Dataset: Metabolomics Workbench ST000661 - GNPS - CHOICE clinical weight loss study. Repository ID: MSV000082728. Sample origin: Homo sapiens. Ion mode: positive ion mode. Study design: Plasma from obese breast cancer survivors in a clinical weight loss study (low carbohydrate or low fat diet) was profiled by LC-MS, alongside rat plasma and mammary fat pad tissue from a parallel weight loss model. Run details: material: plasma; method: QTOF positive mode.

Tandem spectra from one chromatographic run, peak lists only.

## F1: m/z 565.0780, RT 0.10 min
[116.968 0.04]
[195.037 0.26]
[268.948 0.03]
[310.997 0.08]
[329.008 0.17]
[353.045 0.04]
[371.054 1.00]
[565.084 0.09]

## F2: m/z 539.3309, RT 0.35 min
[59.064 0.23]
[224.069 0.27]
[449.004 0.30]
[461.185 0.19]
[479.129 0.27]
[479.165 0.31]
[479.209 0.79]
[480.176 0.24]
[485.171 0.24]
[497.161 0.40]
[521.191 0.53]
[521.217 0.25]
[521.233 0.29]
[539.326 1.00]

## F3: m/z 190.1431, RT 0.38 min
[57.058 0.03]
[70.067 0.07]
[103.056 0.04]
[110.100 0.03]
[128.108 0.75]
[130.064 0.24]
[137.099 0.03]
[142.125 0.08]
[172.075 0.02]
[172.144 0.03]
[190.146 1.00]

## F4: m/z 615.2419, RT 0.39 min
[136.940 0.52]
[138.938 0.59]
[234.919 0.35]
[236.914 0.49]
[316.928 0.38]
[318.920 0.78]
[334.891 0.41]
[352.950 0.33]
[418.898 0.45]
[516.869 0.34]
[516.891 0.29]
[516.959 0.46]
[597.236 0.40]
[615.240 1.00]

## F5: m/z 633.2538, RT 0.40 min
[234.915 0.10]
[299.141 0.15]
[301.115 0.14]
[333.143 0.20]
[334.888 0.09]
[338.996 0.09]
[354.975 0.19]
[371.024 0.10]
[436.953 0.09]
[436.987 0.21]
[453.064 0.10]
[534.956 0.17]
[535.181 0.08]
[633.251 1.00]

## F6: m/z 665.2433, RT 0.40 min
[287.011 0.41]
[289.013 0.36]
[302.946 0.37]
[315.133 0.63]
[332.898 0.35]
[333.116 0.42]
[469.135 0.88]
[484.939 0.38]
[500.908 0.34]
[529.200 0.73]
[566.972 0.50]
[567.117 0.34]
[647.237 0.59]
[665.245 1.00]

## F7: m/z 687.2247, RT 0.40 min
[234.915 0.38]
[292.878 0.49]
[294.873 0.49]
[308.849 0.29]
[310.846 0.26]
[316.918 0.36]
[392.850 0.23]
[392.906 0.42]
[483.120 0.35]
[488.827 0.30]
[490.823 0.63]
[490.916 0.24]
[588.805 1.00]
[588.897 0.34]

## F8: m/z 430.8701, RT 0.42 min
[136.941 0.94]
[234.917 1.00]
[332.895 0.63]
[430.871 0.07]

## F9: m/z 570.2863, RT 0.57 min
[116.969 0.13]
[134.979 0.02]
[195.036 1.00]
[376.258 0.02]
[570.287 0.65]

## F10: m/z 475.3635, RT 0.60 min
[100.114 0.09]
[119.092 0.03]
[292.198 0.02]
[302.193 0.02]
[352.968 0.02]
[376.259 0.68]
[415.208 0.32]
[416.228 0.03]
[457.336 0.01]
[458.347 0.01]
[473.843 0.04]
[475.363 1.00]

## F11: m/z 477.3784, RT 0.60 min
[101.071 0.01]
[102.130 0.29]
[193.123 0.03]
[195.035 0.07]
[376.259 0.46]
[376.279 0.20]
[378.268 0.02]
[400.175 0.06]
[416.211 0.07]
[459.297 0.05]
[459.316 0.05]
[477.380 1.00]

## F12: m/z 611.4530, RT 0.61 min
[219.174 0.34]
[236.156 0.01]
[376.259 0.66]
[380.083 0.02]
[611.451 1.00]
